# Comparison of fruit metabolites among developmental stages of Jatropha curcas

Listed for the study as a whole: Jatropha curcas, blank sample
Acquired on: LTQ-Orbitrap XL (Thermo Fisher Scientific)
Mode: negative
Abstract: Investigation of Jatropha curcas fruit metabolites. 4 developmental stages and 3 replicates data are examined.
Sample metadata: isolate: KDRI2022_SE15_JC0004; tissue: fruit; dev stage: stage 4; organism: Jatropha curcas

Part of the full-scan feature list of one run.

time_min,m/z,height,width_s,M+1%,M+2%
21.99,393.045,1.9e5,11,-,-
21.99,722.187,1.5e5,6,-,-
21.99,975.086,1.1e5,8,33,-
21.99,1288.217,1.1e5,8,64,-
21.99,1113.663,1.0e5,6,99,-
21.99,703.091,9.6e4,6,-,-
21.99,854.374,9.3e4,6,-,-
21.99,621.124,9.2e4,8,-,-
21.99,505.264,9.1e4,8,-,-
21.99,818.159,9.0e4,6,-,-
21.99,776.248,8.7e4,8,75,-
21.99,1371.213,8.4e4,6,123,-
22.01,487.039,6.4e5,10,34,-
22.01,579.035,4.5e5,8,63,-
22.01,951.073,2.3e5,61,-,-
22.01,946.098,1.7e5,10,109,-
22.01,488.035,1.6e5,8,62,-
22.01,1409.167,1.3e5,8,106,-
22.01,1011.092,1.3e5,22,60,-
22.01,500.549,1.2e5,8,-,-
22.01,692.092,1.2e5,20,-,-
22.01,953.589,1.0e5,11,-,-
22.01,617.077,1.0e5,10,-,-
22.01,937.596,1.0e5,8,72,-
22.01,384.040,7.4e4,13,-,-
22.04,586.069,4.1e5,10,50,-
22.04,453.037,1.8e5,10,32,-
22.04,494.029,9.9e4,12,61,-
22.04,295.118,9.4e4,10,-,-
22.04,1101.067,7.7e4,16,-,-
22.07,597.217,4.5e5,8,25,-
22.07,935.077,4.2e5,13,46,-
22.07,458.030,1.8e5,15,57,-
22.07,166.998,1.3e5,15,-,-
22.07,650.595,1.2e5,10,65,-
22.07,393.547,9.8e4,13,-,-
22.07,581.186,8.5e4,15,-,-
22.07,491.027,7.5e4,23,-,-
22.10,559.035,2.4e5,34,-,-
22.10,509.223,1.1e5,15,-,-
22.10,319.093,1.1e5,12,-,-
22.10,1302.196,1.0e5,13,-,-
22.10,550.029,9.1e4,12,-,-
22.12,683.254,5.8e5,8,40,-
22.12,569.222,2.7e5,10,24,-
22.12,989.063,2.3e5,15,50,40
22.12,443.286,1.9e5,8,-,-
22.12,521.259,1.3e5,7,-,-
22.12,673.176,9.8e4,7,-,-
22.12,1120.081,8.5e4,22,-,-
22.12,983.061,7.4e4,21,-,-
22.15,1169.140,1.4e5,10,100,-
22.15,341.066,9.7e4,10,-,-
22.15,559.275,9.6e4,7,-,-
22.18,780.206,5.1e5,10,44,-
22.18,863.202,4.7e5,7,43,-
22.18,363.129,3.5e5,10,-,-
22.18,311.055,2.7e5,10,15,-
22.18,909.207,1.8e5,7,-,-
22.18,615.228,1.6e5,10,-,-
22.18,651.066,1.5e5,12,-,-
22.18,1173.146,1.3e5,18,55,-
22.18,765.295,7.7e4,10,-,-
22.21,305.030,2.6e5,12,16,-
22.21,494.093,2.5e5,8,22,-
22.21,1119.077,1.7e5,23,-,-
22.21,953.055,8.7e4,7,-,-
22.21,521.093,8.1e4,10,-,-
22.23,441.197,1.6e5,10,-,-
22.26,963.071,1.7e5,9,35,-
22.26,559.537,1.0e5,36,50,-
22.29,981.082,5.0e5,16,41,14
22.29,671.254,1.9e5,9,29,-
22.29,537.196,8.6e4,7,-,-
22.29,1027.088,8.6e4,19,61,-
22.32,395.110,2.4e5,250,-,-
22.35,543.040,2.4e5,19,54,-
22.35,433.170,1.4e5,9,-,-
22.38,453.196,4.9e5,9,19,-
22.38,508.192,2.1e5,9,-,-
22.38,527.212,1.9e5,11,-,-
22.38,407.155,1.2e5,7,-,-
22.38,319.081,1.1e5,9,-,-
22.41,667.280,3.6e5,11,31,-
22.41,657.344,1.7e5,7,-,-
22.41,451.181,1.4e5,18,-,-
22.41,407.191,8.5e4,9,-,-
22.41,393.009,8.0e4,11,-,-
22.44,703.186,8.5e4,7,-,-
22.47,206.082,6.7e5,9,10,-
22.47,250.071,2.8e5,11,-,-
22.47,599.180,1.2e5,9,-,-
22.47,584.053,1.1e5,18,39,-
22.47,321.097,7.9e4,11,-,-
22.47,199.110,7.5e4,35,-,-
22.50,493.097,5.8e5,9,20,-
22.50,1015.124,4.1e5,32,45,20
22.50,483.068,1.6e5,9,-,-
22.50,796.201,1.3e5,11,-,-
22.50,195.051,7.8e4,23,-,-
22.50,667.061,7.7e4,9,-,-
22.53,335.040,5.8e5,11,16,-
22.53,413.144,2.5e5,9,24,-
22.53,463.087,1.3e5,12,-,-
22.53,435.128,1.3e5,7,-,-
22.53,493.228,1.0e5,12,-,-
22.53,429.175,1.0e5,7,-,-
22.53,1169.114,9.3e4,20,52,29
22.53,1137.087,9.1e4,16,-,-
22.56,384.108,1.4e5,11,-,-
22.56,734.259,1.3e5,9,-,-
22.56,288.998,1.2e5,12,-,-
22.56,349.019,1.1e5,11,-,-
22.59,483.048,2.2e5,9,38,-
22.59,673.175,1.4e5,9,-,-
22.59,1179.099,8.6e4,12,52,-
22.59,705.202,7.9e4,20,-,-
22.62,623.160,6.0e5,9,27,-
22.65,549.254,2.4e5,9,-,-
22.65,438.964,2.0e5,9,-,-
22.65,458.029,1.0e5,9,-,-
22.68,715.259,1.1e5,11,-,-
22.68,498.053,8.8e4,23,55,-
22.68,199.111,7.6e4,20,-,-
22.71,603.097,3.8e5,9,30,-
22.71,441.196,3.4e5,7,-,-
22.71,477.058,3.4e5,9,20,26
22.71,790.190,2.7e5,9,43,-
22.71,480.024,2.4e5,11,37,-
22.71,504.077,1.8e5,9,-,-
22.71,475.032,1.1e5,16,-,-
22.71,663.047,9.7e4,9,-,-
22.71,665.243,8.6e4,7,-,-
22.71,835.080,7.8e4,12,71,-
22.73,507.058,2.0e5,20,45,-
22.73,575.117,1.5e5,7,-,-
22.73,661.050,1.3e5,9,-,-
22.73,979.569,1.1e5,9,39,-
22.76,728.254,1.4e5,11,50,-
22.76,379.175,1.4e5,9,-,-
22.79,1365.596,2.9e5,9,79,-
22.79,173.082,1.1e5,9,-,-
22.79,840.190,9.1e4,9,-,-
22.82,705.297,2.6e5,9,68,-
22.82,740.108,2.4e5,11,31,-
22.82,593.149,1.2e5,12,40,-
22.82,1027.088,8.0e4,11,-,-
22.85,379.030,6.4e5,11,15,-
22.85,461.107,2.1e5,11,-,-
22.85,271.067,1.1e5,48,-,-
22.88,567.170,6.8e5,9,24,-
22.88,549.253,5.1e5,9,28,-
22.91,1091.118,1.5e5,16,53,-
22.91,699.217,1.0e5,14,-,-
22.94,552.045,1.6e5,11,-,-
22.97,393.009,2.7e5,9,-,-
22.97,728.254,1.4e5,7,-,-
22.97,784.237,1.1e5,7,-,-
22.97,471.105,9.8e4,7,-,-
22.97,321.097,8.9e4,9,-,-
23.00,521.201,4.5e5,9,32,-
23.00,870.310,3.3e5,7,45,-
23.00,557.178,2.6e5,10,30,31
23.00,319.093,2.6e5,9,-,-
23.00,579.264,2.5e5,14,26,-
23.00,1105.098,2.3e5,19,45,-
23.00,491.191,1.8e5,9,-,-
23.00,741.170,1.7e5,9,36,60
23.00,503.191,1.1e5,9,-,-
23.03,1011.093,4.1e5,19,52,19
23.03,823.207,2.0e5,7,-,-
23.03,581.186,1.2e5,12,-,-
23.03,199.109,7.4e4,24,-,-
23.06,1075.109,2.3e5,17,52,23
23.06,697.154,2.1e5,9,31,-
23.06,628.186,1.5e5,9,-,-
23.06,300.992,1.2e5,12,-,-
23.06,713.264,1.0e5,9,-,-
23.09,419.228,4.0e5,9,18,-
23.09,625.175,2.3e5,7,-,-
23.09,579.170,1.5e5,9,-,-
23.09,537.123,1.2e5,9,-,-
23.11,531.149,9.9e4,10,-,-
23.14,670.197,2.7e5,9,39,-
23.14,868.295,2.3e5,10,42,-
23.14,739.155,1.9e5,9,-,-
23.14,415.196,1.6e5,16,25,-
23.14,357.134,1.4e5,10,-,-
23.14,821.191,1.4e5,9,58,-
23.14,741.151,9.9e4,9,-,-
23.14,537.196,9.1e4,7,-,-
23.14,553.228,8.7e4,7,-,-
23.14,582.181,8.4e4,10,-,-
23.17,555.162,2.1e5,9,36,-
23.17,507.113,1.1e5,7,-,-
23.20,449.108,5.2e5,7,17,-
23.20,879.160,5.0e5,9,51,-
23.20,495.113,3.5e5,9,20,-
23.20,926.263,1.9e5,10,-,-
23.20,1137.087,1.8e5,10,55,-
